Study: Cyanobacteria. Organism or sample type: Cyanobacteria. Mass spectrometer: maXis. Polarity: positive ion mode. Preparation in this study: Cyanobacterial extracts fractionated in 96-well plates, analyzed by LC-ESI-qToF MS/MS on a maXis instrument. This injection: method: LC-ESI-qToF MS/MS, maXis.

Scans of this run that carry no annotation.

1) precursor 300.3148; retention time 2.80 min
140.1421 (100), 159.1396 (39), 174.9570 (46), 179.9704 (38), 208.1694 (42), 209.1482 (87), 235.1690 (46), 243.0997 (42), 251.1178 (39), 257.2464 (52), 262.9416 (40), 264.2351 (41), 275.9062 (41), 292.2809 (45)

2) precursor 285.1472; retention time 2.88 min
178.1187 (13), 205.1308 (100), 206.1318 (16)

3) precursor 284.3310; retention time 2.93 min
65.9122 (6), 95.9394 (7), 101.0587 (8), 155.0722 (9), 178.1183 (12), 183.1416 (8), 195.1041 (6), 205.0604 (6), 205.1292 (100), 206.1320 (19), 223.1432 (7), 254.1385 (7), 260.9155 (8), 265.0789 (8)

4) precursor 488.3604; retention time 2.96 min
241.2971 (52), 251.1335 (65), 258.1062 (53), 318.1715 (42), 331.0760 (39), 350.6844 (44), 376.0645 (39), 394.0589 (39), 394.8613 (48), 399.1678 (48), 413.2675 (61), 435.2613 (47), 466.8342 (43), 470.2941 (100)

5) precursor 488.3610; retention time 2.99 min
252.1245 (17), 275.0073 (17), 296.9947 (19), 395.2563 (23), 412.2876 (30), 413.2614 (100), 414.2680 (20), 431.3004 (23), 448.0040 (18), 457.0895 (19), 470.2799 (43), 471.2875 (27), 485.7984 (21), 486.2453 (25)

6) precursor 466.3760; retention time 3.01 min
158.0781 (5), 209.1316 (6), 213.1615 (6), 227.1399 (8), 319.2396 (6), 337.2500 (32), 338.2528 (10), 412.2823 (100), 413.2860 (27), 414.2911 (5), 430.2934 (46), 431.2971 (23), 448.3071 (14), 449.3062 (9)

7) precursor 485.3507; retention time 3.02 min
102.0675 (58), 107.0839 (47), 205.1295 (83), 213.1844 (49), 252.1339 (45), 258.1100 (53), 311.2723 (45), 316.7704 (59), 342.8812 (48), 399.8937 (58), 412.2752 (64), 430.2874 (98), 430.9574 (45), 470.2834 (100)

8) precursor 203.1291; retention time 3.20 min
125.9922 (25), 131.0344 (27), 137.0688 (29), 156.9580 (27), 158.9917 (26), 162.0452 (31), 162.9720 (82), 166.9561 (24), 178.1171 (100), 178.9548 (28), 178.9787 (35), 181.0990 (51), 184.0247 (33), 195.9227 (36)

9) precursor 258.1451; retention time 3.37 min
108.0410 (35), 137.0779 (69), 150.0868 (68), 150.1235 (22), 152.0656 (100), 179.1276 (63), 186.9490 (23), 194.1111 (31), 197.9760 (31), 204.9465 (21), 211.1181 (38), 214.1768 (26), 234.9355 (30), 256.2669 (66)

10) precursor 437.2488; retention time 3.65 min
108.0497 (66), 133.0624 (78), 136.9728 (70), 189.1728 (67), 209.0750 (66), 265.0070 (73), 297.9039 (70), 345.3817 (78), 350.8997 (81), 359.1822 (73), 368.1818 (76), 387.1667 (82), 394.0341 (73), 435.2021 (100)

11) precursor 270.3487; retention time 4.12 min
76.0099 (54), 95.0831 (55), 122.1038 (73), 139.1325 (100), 152.1133 (58), 158.9659 (77), 194.9841 (65), 206.9108 (63), 210.9496 (60), 219.9936 (56), 242.9996 (74), 244.9643 (58), 248.9707 (55), 253.7319 (79)

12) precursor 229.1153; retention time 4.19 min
105.0334 (30), 114.9670 (13), 127.1108 (13), 128.9483 (14), 136.9818 (13), 145.9327 (13), 151.0375 (100), 152.9487 (19), 162.9295 (13), 174.1042 (13), 174.9587 (16), 178.0761 (14), 187.9590 (14), 189.0903 (13)

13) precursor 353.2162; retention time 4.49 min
105.0339 (14), 157.0518 (8), 160.9864 (9), 175.0653 (14), 240.9218 (8), 242.1040 (100), 243.1047 (14), 251.1111 (49), 259.0690 (9), 263.1144 (8), 293.0964 (8), 299.0101 (8), 323.1136 (9), 332.0780 (8)

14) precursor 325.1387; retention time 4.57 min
100.0744 (6), 101.0063 (7), 123.9469 (6), 140.9183 (8), 179.0044 (6), 186.9183 (8), 245.1131 (100), 245.9400 (6), 246.1192 (27), 247.1201 (11), 260.0409 (8), 261.8959 (8), 289.9536 (6), 309.2033 (7)

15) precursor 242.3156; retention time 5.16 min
92.9220 (38), 126.1432 (69), 162.9807 (56), 179.9612 (38), 180.9825 (100), 181.9843 (56), 182.9826 (39), 186.9315 (38), 205.9694 (41), 215.0560 (43), 216.9630 (41), 220.9445 (36), 221.0776 (39), 232.9479 (36)

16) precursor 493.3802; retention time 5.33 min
113.9404 (44), 215.0934 (48), 288.9214 (100), 310.3404 (60), 311.2034 (50), 331.3630 (53), 342.2210 (45), 372.9571 (52), 378.8762 (50), 426.8904 (68), 438.5065 (58), 443.0148 (47), 451.1742 (44), 489.8455 (46)

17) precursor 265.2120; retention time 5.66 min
95.0831 (40), 102.0811 (52), 152.1399 (51), 158.1285 (41), 178.0787 (52), 180.9397 (42), 184.0206 (43), 198.9554 (37), 210.0279 (52), 239.9281 (48), 244.8671 (42), 250.9365 (59), 263.1264 (100), 263.1659 (47)

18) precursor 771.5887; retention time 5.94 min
81.1173 (84), 167.0108 (87), 226.9506 (77), 266.0526 (80), 469.8142 (87), 498.9027 (80), 546.8230 (82), 580.7720 (80), 677.2172 (80), 677.7579 (91), 680.2308 (79), 692.7964 (100), 720.7521 (79), 768.5244 (86)

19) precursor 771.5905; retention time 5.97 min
156.9413 (81), 158.9598 (76), 315.1722 (72), 326.9071 (72), 335.1227 (74), 336.1290 (83), 395.1778 (72), 479.2347 (72), 587.2070 (100), 675.8558 (72), 691.8120 (89), 697.1353 (76), 711.3367 (74), 722.8106 (74)

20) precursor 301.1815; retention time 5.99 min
159.9700 (68), 162.9871 (78), 183.1112 (68), 222.9330 (64), 247.0634 (100), 248.0529 (63), 261.0416 (59), 265.1639 (68), 278.1259 (90), 279.0511 (49), 285.2135 (78), 297.0950 (66), 299.1636 (71)

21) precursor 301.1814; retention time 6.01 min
71.0140 (52), 113.0245 (60), 165.9736 (65), 170.9302 (59), 175.0055 (57), 178.9982 (62), 194.9719 (64), 232.9625 (64), 253.0905 (57), 258.2808 (52), 270.8691 (58), 279.0526 (100), 282.9698 (67), 290.9732 (57)

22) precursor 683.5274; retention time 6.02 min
157.0712 (75), 288.9500 (63), 335.1252 (100), 336.1243 (66), 368.8596 (69), 371.1579 (70), 373.1914 (68), 382.1409 (62), 407.3289 (61), 415.8927 (68), 503.3807 (62), 504.4440 (70), 552.8062 (59), 598.3131 (63)

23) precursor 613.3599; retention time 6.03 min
301.1382 (29), 302.1417 (6), 335.1246 (100), 336.1289 (24), 337.1303 (5)

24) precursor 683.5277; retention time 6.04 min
202.1030 (63), 245.0909 (56), 295.1197 (67), 304.8919 (65), 310.9088 (53), 335.1215 (100), 348.2523 (53), 367.8517 (53), 371.2068 (63), 394.9651 (57), 438.9362 (54), 518.4235 (71), 608.7718 (56), 634.2628 (59)

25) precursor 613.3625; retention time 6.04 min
301.1396 (29), 302.1430 (10), 335.1250 (100), 336.1270 (33)

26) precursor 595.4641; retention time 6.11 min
171.0576 (17), 179.1205 (15), 206.0572 (20), 259.1096 (15), 301.1430 (41), 302.1401 (16), 316.1756 (22), 317.1136 (100), 317.2042 (29), 318.1196 (20), 319.1104 (19), 320.1167 (17), 509.2672 (27), 519.9188 (17)

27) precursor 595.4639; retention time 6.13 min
49.0615 (28), 171.0941 (27), 246.1104 (26), 261.0933 (28), 301.1507 (51), 315.1919 (46), 317.1124 (100), 317.1470 (28), 318.1120 (38), 319.1140 (27), 337.8865 (31), 458.6914 (33), 510.2758 (31), 550.8237 (31)

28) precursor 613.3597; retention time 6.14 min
135.0570 (4), 175.0949 (4), 228.8767 (4), 301.1406 (32), 302.1429 (9), 335.1245 (100), 336.1283 (16), 337.1308 (7), 337.1729 (7), 489.4267 (4), 580.3696 (5), 611.3541 (9)

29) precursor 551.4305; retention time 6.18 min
127.0414 (98), 160.9637 (91), 259.1019 (93), 273.1440 (91), 277.1782 (93), 287.1365 (91), 303.1499 (93), 327.2353 (94), 347.2651 (87), 392.3944 (100), 461.3129 (91), 479.8284 (85), 485.0696 (93), 497.9885 (87)

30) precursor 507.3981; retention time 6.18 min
171.0683 (63), 220.9382 (65), 227.1190 (89), 302.9039 (82), 337.2983 (58), 350.9277 (72), 381.1888 (92), 394.8266 (58), 395.3963 (69), 422.2175 (100), 450.8406 (96), 468.0482 (68), 479.7717 (64), 491.5166 (72)

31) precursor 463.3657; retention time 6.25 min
111.0401 (74), 144.9337 (70), 179.0008 (80), 257.8650 (71), 301.1257 (74), 330.9353 (74), 335.1010 (77), 337.1542 (82), 350.8899 (100), 361.1146 (83), 377.2119 (76), 384.4746 (88), 401.1586 (80), 461.2053 (79)

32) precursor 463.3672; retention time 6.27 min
156.0871 (75), 199.0975 (71), 219.1308 (90), 242.9884 (94), 277.1839 (68), 288.9156 (67), 335.1223 (86), 347.9059 (68), 371.9997 (100), 376.9021 (70), 380.4341 (81), 407.8543 (75), 435.3271 (90), 461.0123 (94)

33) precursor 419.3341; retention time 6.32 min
119.9615 (87), 145.9390 (73), 233.1138 (68), 263.1161 (69), 274.1637 (68), 283.9106 (71), 293.1663 (71), 301.1320 (71), 307.1851 (92), 328.8742 (65), 338.3469 (71), 357.8688 (100), 370.2283 (77), 372.8369 (76)

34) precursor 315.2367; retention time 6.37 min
122.0566 (46), 135.0502 (46), 143.0872 (48), 144.9957 (49), 149.0214 (72), 202.1248 (57), 223.0813 (48), 229.9252 (57), 235.8902 (51), 239.1060 (100), 267.9221 (49), 271.9701 (62), 276.9287 (47), 285.9261 (47)

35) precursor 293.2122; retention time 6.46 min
124.8493 (65), 135.0798 (52), 159.1251 (60), 160.1349 (70), 161.1408 (56), 214.0199 (73), 235.1295 (55), 245.9006 (51), 254.9007 (70), 255.1550 (63), 264.0659 (57), 291.1524 (56), 291.1919 (100), 291.2314 (52)

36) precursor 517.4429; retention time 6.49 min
175.1417 (83), 188.9219 (74), 207.1007 (98), 214.0168 (89), 214.9145 (87), 222.9087 (70), 249.1442 (74), 250.1725 (74), 280.2035 (100), 303.1346 (74), 389.1743 (80), 433.3564 (81), 452.2255 (93), 461.1226 (76)

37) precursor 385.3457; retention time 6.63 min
109.0980 (75), 201.9040 (78), 220.9313 (97), 233.0437 (100), 234.0870 (71), 243.8327 (83), 247.7860 (70), 254.8625 (97), 292.9002 (78), 305.1373 (76), 314.8536 (84), 319.1126 (70), 341.0573 (81), 358.0756 (83)

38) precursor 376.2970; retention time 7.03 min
149.1298 (45), 153.0487 (48), 251.1716 (47), 265.1732 (56), 300.8626 (54), 316.8911 (51), 325.9249 (59), 339.2039 (56), 342.2285 (48), 355.1331 (55), 360.6714 (46), 361.3748 (47), 374.2477 (100), 376.3017 (49)

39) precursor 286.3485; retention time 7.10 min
129.0154 (49), 162.9743 (37), 163.1700 (34), 220.9282 (27), 245.9665 (42), 256.1928 (28), 268.3036 (32), 284.2896 (22), 284.3296 (100)

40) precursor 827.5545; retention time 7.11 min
189.0044 (7), 262.9034 (7), 309.1363 (9), 365.1933 (12), 425.2101 (100), 425.2751 (7), 426.2216 (25), 427.2203 (8), 428.2175 (7), 554.8520 (7), 605.2056 (7), 719.1711 (7), 731.8218 (7), 732.7535 (10)

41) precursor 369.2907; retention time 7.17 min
161.8203 (71), 226.0100 (52), 234.0233 (47), 239.8714 (48), 271.9998 (56), 291.1831 (52), 311.2412 (55), 318.2177 (70), 318.9282 (57), 319.3264 (55), 327.9258 (53), 329.2379 (54), 367.2217 (100), 369.2907 (93)

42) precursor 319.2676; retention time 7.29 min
116.0249 (62), 168.9217 (58), 201.1638 (72), 208.9407 (64), 235.1570 (65), 239.1073 (67), 240.1085 (100), 241.2076 (78), 254.0657 (62), 257.1872 (65), 267.1959 (68), 275.1958 (58), 280.9103 (72), 317.2088 (97)

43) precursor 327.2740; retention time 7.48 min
95.0907 (82), 116.0512 (80), 123.0772 (72), 157.1013 (95), 197.1354 (70), 210.0766 (77), 245.2218 (100), 246.8888 (70), 289.0789 (73), 299.9014 (78), 304.9231 (73), 305.1769 (88), 325.1597 (88), 325.2083 (77)

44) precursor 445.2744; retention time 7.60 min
171.0837 (10), 226.9490 (8), 256.9231 (7), 267.0080 (8), 325.3510 (8), 335.2941 (12), 340.1400 (8), 348.0067 (9), 365.2183 (8), 386.4635 (8), 427.2026 (100), 428.2050 (57), 443.2856 (7), 443.3212 (16)

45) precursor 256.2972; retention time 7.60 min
102.0888 (68), 107.0830 (61), 131.0809 (71), 131.1287 (66), 159.1155 (73), 160.9912 (61), 180.1182 (100), 205.0159 (81), 213.9262 (71), 216.9213 (73), 218.9368 (89), 234.9380 (76), 239.9242 (63), 241.1001 (73)

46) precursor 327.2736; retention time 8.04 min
146.8907 (55), 155.0054 (51), 211.1191 (51), 271.0626 (43), 285.1401 (45), 285.2779 (52), 286.3124 (100), 287.3152 (43), 306.1580 (45), 307.8771 (43), 309.0481 (50), 318.8615 (56), 325.2254 (48), 325.2698 (52)

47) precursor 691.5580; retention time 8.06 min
272.0662 (7), 288.9288 (6), 327.2256 (5), 333.2358 (9), 384.1916 (100), 384.3385 (5), 385.1962 (35), 386.1998 (7), 387.2484 (7), 402.2018 (4), 418.8896 (5), 567.8245 (5), 576.7991 (5), 652.0075 (5)

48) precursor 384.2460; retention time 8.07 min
109.1026 (17), 142.0730 (14), 210.9630 (18), 216.1865 (16), 260.1104 (17), 260.2453 (15), 272.0648 (100), 273.0695 (29), 305.6707 (19), 313.2114 (15), 325.1325 (18), 327.2272 (16), 345.2356 (18), 365.1274 (14)

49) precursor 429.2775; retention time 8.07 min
105.0316 (33), 124.0040 (31), 226.9513 (50), 232.2160 (38), 250.0760 (33), 327.2388 (33), 343.1906 (38), 345.2430 (30), 363.9267 (34), 376.4359 (36), 385.1976 (100), 386.2000 (71), 405.2071 (31), 427.2975 (51)

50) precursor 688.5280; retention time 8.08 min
174.9872 (10), 226.9420 (15), 228.0737 (12), 273.0650 (13), 283.0202 (9), 325.2318 (14), 325.2675 (15), 329.2399 (9), 344.1161 (9), 384.1933 (100), 385.1958 (41), 386.2053 (14), 428.1044 (10), 646.1412 (10)

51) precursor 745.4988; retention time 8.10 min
226.9461 (7), 297.0270 (7), 336.9364 (7), 351.2036 (7), 384.1944 (100), 385.1985 (28), 402.2006 (10), 445.1896 (11), 479.1180 (8), 604.7322 (7), 633.7264 (8), 651.7332 (7), 667.7637 (9), 674.0578 (8)

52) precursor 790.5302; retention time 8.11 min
158.9626 (5), 226.9571 (4), 384.1923 (16), 385.1973 (5), 429.2169 (100), 430.2219 (32), 431.2260 (12)

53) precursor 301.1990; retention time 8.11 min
105.0692 (10), 117.0687 (7), 140.1369 (7), 145.0645 (29), 165.0763 (7), 177.1633 (7), 194.0711 (7), 195.0803 (9), 204.0929 (8), 208.0931 (9), 223.1096 (100), 224.1192 (14), 258.2842 (9), 283.1442 (8)

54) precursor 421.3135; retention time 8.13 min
105.0683 (58), 118.9223 (64), 147.0742 (64), 153.0444 (53), 222.9039 (48), 324.2397 (65), 327.2354 (63), 328.1865 (55), 330.1937 (49), 344.7885 (53), 368.8983 (51), 381.2004 (53), 384.1887 (100), 419.2442 (83)

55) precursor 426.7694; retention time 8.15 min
105.0765 (22), 220.9324 (26), 223.2813 (20), 225.1266 (20), 254.1588 (20), 288.9189 (33), 329.1907 (23), 348.8727 (21), 362.9213 (21), 375.2745 (21), 383.3287 (21), 384.1904 (100), 424.2599 (29), 425.1899 (22)

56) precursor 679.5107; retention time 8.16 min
184.0713 (71), 226.9628 (68), 275.0811 (63), 295.2214 (66), 348.8165 (65), 349.3036 (68), 360.8840 (84), 427.1450 (66), 430.2437 (66), 435.2282 (94), 588.7547 (77), 608.3879 (100), 614.8009 (76), 677.3989 (73)

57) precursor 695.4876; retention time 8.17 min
152.0486 (61), 248.0186 (77), 280.2044 (100), 288.9229 (60), 290.1385 (74), 304.2558 (63), 444.1083 (65), 492.8611 (61), 511.0044 (77), 515.1788 (77), 564.2207 (73), 602.6971 (71), 613.0109 (66), 693.3837 (63)

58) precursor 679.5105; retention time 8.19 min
226.9547 (100), 317.9170 (59), 330.8887 (61), 429.2411 (78), 452.1684 (72), 503.6000 (59), 541.8327 (58), 567.8152 (58), 581.0418 (61), 599.0295 (58), 634.7120 (70), 660.7367 (62), 669.7504 (64), 677.4813 (62)

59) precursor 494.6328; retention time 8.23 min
118.0537 (53), 189.0927 (52), 226.9466 (57), 270.3164 (61), 284.1500 (55), 288.9279 (49), 356.8898 (44), 382.3051 (49), 384.1961 (100), 385.1852 (46), 421.4071 (44), 424.8852 (80), 442.2785 (46), 471.2964 (45)

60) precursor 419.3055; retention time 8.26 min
210.1267 (100), 211.1304 (18), 235.1332 (22), 250.1563 (12), 311.1666 (48), 312.1656 (21), 327.1845 (94), 328.1872 (39), 343.1559 (84), 344.1590 (17), 389.1988 (11), 403.2164 (94), 404.2194 (37), 405.2229 (10)

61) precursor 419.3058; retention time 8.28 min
210.1269 (78), 211.1289 (10), 235.1362 (14), 250.1582 (13), 311.1669 (32), 312.1671 (16), 327.1852 (100), 328.1887 (27), 329.1893 (9), 343.1566 (61), 344.1614 (23), 388.1908 (12), 403.2170 (70), 404.2189 (38)

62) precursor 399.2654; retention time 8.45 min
139.8377 (69), 212.1149 (90), 220.9557 (71), 243.0634 (78), 269.7305 (83), 300.1389 (78), 319.0035 (100), 320.8866 (83), 322.0320 (75), 343.0202 (78), 343.1161 (66), 345.1244 (64), 353.8863 (71), 364.3936 (64)

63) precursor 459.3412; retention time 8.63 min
76.9930 (10), 210.1341 (8), 214.9183 (9), 235.1319 (18), 308.9325 (9), 414.1656 (8), 414.2304 (9), 428.2234 (51), 429.2296 (18), 443.2464 (100), 444.2481 (60), 445.2575 (16), 448.5402 (8), 457.3286 (12)

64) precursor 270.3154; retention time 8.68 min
129.9920 (96), 167.1425 (81), 184.9747 (81), 185.8201 (72), 202.9839 (74), 203.1796 (81), 221.9334 (87), 228.0560 (89), 228.0920 (91), 237.1185 (100), 256.0695 (94), 268.2556 (77)

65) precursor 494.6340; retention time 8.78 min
109.8459 (46), 226.9473 (69), 240.1987 (49), 242.2821 (48), 270.3211 (71), 272.1119 (43), 288.9205 (100), 289.9217 (42), 322.2070 (57), 381.2957 (60), 430.2810 (46), 431.2831 (62), 459.4121 (43), 473.1247 (51)

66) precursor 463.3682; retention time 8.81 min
130.9510 (100), 131.0808 (61), 180.9926 (61), 220.1044 (75), 240.2726 (70), 250.1386 (70), 260.9356 (70), 343.2522 (74), 381.2464 (75), 392.2794 (88), 421.0220 (61), 429.2122 (61), 432.8234 (74), 443.1517 (72)

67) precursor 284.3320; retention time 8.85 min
51.0368 (64), 59.9364 (98), 100.9618 (80), 116.1089 (100), 168.1445 (76), 172.1657 (68), 174.0588 (64), 176.9326 (66), 240.1462 (78), 241.0445 (83), 243.8769 (76), 248.2411 (85), 265.2483 (80), 282.1967 (66)

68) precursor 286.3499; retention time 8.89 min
122.0571 (16), 130.1235 (14), 156.1348 (20), 161.0824 (15), 187.0781 (15), 212.1498 (16), 216.9597 (16), 220.9293 (15), 251.1599 (20), 256.0692 (19), 274.8042 (13), 284.2942 (100)

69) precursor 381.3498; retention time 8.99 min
109.0978 (100), 127.1085 (90), 156.9787 (52), 171.0316 (48), 174.8947 (47), 174.9579 (61), 185.0229 (53), 236.7717 (47), 290.7014 (56), 300.9633 (68), 308.1456 (52), 338.3254 (55), 378.7921 (97), 379.2967 (94)

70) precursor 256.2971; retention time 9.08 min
98.0416 (51), 107.0913 (84), 123.9861 (53), 140.9648 (59), 171.0290 (65), 174.7921 (75), 183.0655 (53), 212.8080 (61), 213.9313 (67), 233.8928 (56), 238.2532 (60), 254.1901 (69), 254.2409 (57), 256.2976 (100)

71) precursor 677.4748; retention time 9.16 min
137.0558 (28), 158.9623 (21), 171.1176 (27), 213.1626 (22), 226.9491 (40), 321.2325 (22), 338.1099 (20), 342.2356 (20), 381.2973 (23), 424.2422 (22), 469.7889 (21), 581.7755 (22), 675.3652 (21), 675.4618 (100)

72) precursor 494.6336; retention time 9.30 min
158.9593 (22), 226.9517 (83), 270.3355 (21), 288.9211 (100), 375.9724 (20), 381.2926 (31), 398.9098 (20), 408.0522 (17), 428.8745 (19), 474.4591 (18), 482.4515 (19), 489.8409 (19), 492.5555 (28), 492.9158 (21)

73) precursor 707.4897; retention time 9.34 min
158.9611 (51), 226.9521 (100), 290.1118 (47), 300.1702 (56), 330.9031 (49), 428.0303 (44), 431.9135 (51), 495.5708 (44), 598.1772 (42), 601.4575 (44), 614.8016 (43), 643.4274 (50), 672.9163 (49), 684.9103 (43)

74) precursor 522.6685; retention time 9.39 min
111.0821 (71), 166.0864 (56), 184.8864 (48), 270.3159 (100), 320.8670 (62), 360.2569 (57), 361.2245 (52), 372.8340 (51), 388.8461 (51), 413.2588 (57), 444.2806 (52), 515.0842 (52), 517.9020 (51), 520.6140 (61)

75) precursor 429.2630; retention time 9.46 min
52.0370 (12), 122.0614 (12), 172.1148 (17), 218.1023 (100), 219.0986 (12), 220.0997 (13), 226.9502 (65), 227.9586 (10), 383.2117 (14), 383.2390 (10), 392.6584 (12), 426.1465 (11), 427.0838 (13), 427.3026 (19)

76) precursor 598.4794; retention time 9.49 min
209.0047 (51), 226.9526 (66), 294.9471 (54), 306.0500 (63), 358.2577 (59), 362.9327 (89), 398.9118 (51), 430.8429 (57), 446.1872 (51), 485.2534 (52), 553.3727 (52), 587.8976 (53), 595.9158 (100), 596.4196 (74)

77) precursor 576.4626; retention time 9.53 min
221.1363 (57), 233.1327 (52), 257.1498 (57), 308.9132 (78), 310.9120 (65), 332.0625 (52), 342.9724 (54), 349.2109 (54), 393.8975 (57), 442.8486 (55), 566.4261 (54), 573.3856 (100), 574.4029 (72), 574.9200 (84)

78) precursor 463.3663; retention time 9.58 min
141.0548 (75), 181.9499 (100), 185.0962 (75), 242.2758 (75), 258.9337 (73), 264.9310 (79), 293.1671 (79), 353.2690 (81), 365.9149 (69), 369.8351 (85), 383.3169 (79), 438.1565 (88), 460.8297 (79)

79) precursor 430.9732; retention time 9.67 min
158.9614 (13), 184.8880 (11), 190.9664 (9), 218.0977 (8), 220.0931 (7), 226.9535 (100), 229.9020 (7), 308.0870 (9), 311.2932 (8), 409.1753 (8), 412.1880 (10), 428.7351 (10), 429.1906 (8), 429.2751 (8)

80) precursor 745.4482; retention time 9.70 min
108.0553 (8), 158.9634 (8), 187.0235 (6), 362.9286 (7), 428.7879 (7), 466.5455 (12), 640.2722 (100), 641.2759 (73), 642.2789 (27), 643.2769 (13), 656.8028 (7), 681.2947 (8), 709.3760 (20), 743.6120 (7)

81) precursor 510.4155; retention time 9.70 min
158.9624 (15), 221.0533 (14), 226.9637 (18), 238.8988 (13), 245.0812 (13), 282.3039 (12), 319.1527 (15), 365.0282 (15), 373.2021 (16), 397.8055 (14), 453.7817 (16), 489.8208 (14), 504.8910 (20), 508.5804 (100)

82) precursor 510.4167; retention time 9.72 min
166.0862 (20), 216.9014 (20), 226.2586 (23), 226.9500 (39), 306.8961 (33), 324.1888 (20), 325.8069 (21), 329.2357 (21), 374.7998 (23), 422.2927 (20), 472.1767 (21), 500.8159 (20), 507.8687 (20), 508.5798 (100)

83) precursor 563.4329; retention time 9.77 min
97.0316 (32), 135.0503 (33), 158.9645 (63), 177.0547 (30), 220.9304 (34), 226.9496 (94), 294.9434 (71), 362.9300 (63), 430.9157 (59), 466.5406 (33), 516.6307 (42), 528.1753 (33), 560.3918 (72), 561.3993 (100)

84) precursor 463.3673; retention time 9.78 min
48.0272 (71), 163.0688 (57), 207.1046 (52), 210.1199 (65), 219.0874 (47), 226.9510 (100), 239.1515 (60), 242.2887 (91), 243.2779 (51), 329.2582 (48), 330.2461 (68), 351.1852 (52), 361.0056 (61), 441.8179 (47)

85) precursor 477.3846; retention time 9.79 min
153.0001 (40), 153.0493 (52), 153.0789 (55), 154.0654 (76), 256.2987 (56), 304.1696 (48), 357.2681 (52), 397.0166 (42), 407.2491 (55), 448.2794 (53), 451.5256 (42), 474.8716 (58), 475.3297 (100), 475.4833 (65)

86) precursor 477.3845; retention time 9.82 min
134.0898 (51), 153.0540 (51), 158.9625 (58), 292.2137 (48), 304.6948 (55), 339.7329 (47), 365.2000 (68), 389.7964 (53), 403.2622 (49), 419.3456 (47), 444.9142 (51), 455.2541 (47), 474.2900 (55), 475.3149 (100)

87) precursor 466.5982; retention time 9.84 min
199.1486 (65), 226.9450 (100), 241.1560 (49), 243.2839 (57), 249.9092 (56), 264.9310 (51), 320.8689 (57), 368.0270 (62), 400.2825 (54), 401.1948 (57), 429.8355 (62), 433.3499 (60), 448.3169 (75), 462.9811 (50)

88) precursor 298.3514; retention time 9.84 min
184.8849 (47), 230.9863 (49), 248.0125 (40), 252.8737 (100), 259.2797 (69)

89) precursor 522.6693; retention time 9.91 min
139.1114 (48), 184.8856 (94), 226.9499 (41), 271.3246 (35), 283.1807 (41), 293.8387 (36), 388.8422 (47), 407.0839 (42), 473.0426 (36), 479.1786 (35), 480.3861 (37), 489.2993 (37), 520.5762 (100), 522.6730 (37)

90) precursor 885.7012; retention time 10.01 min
226.9490 (4), 413.2655 (40), 414.2681 (9), 494.5646 (45), 495.2982 (100), 495.5711 (15), 496.3021 (42), 496.5687 (6), 497.3070 (5)

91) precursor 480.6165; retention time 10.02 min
301.1397 (4), 413.2656 (100), 414.2711 (29), 439.1448 (4), 477.3175 (8), 478.3275 (7)
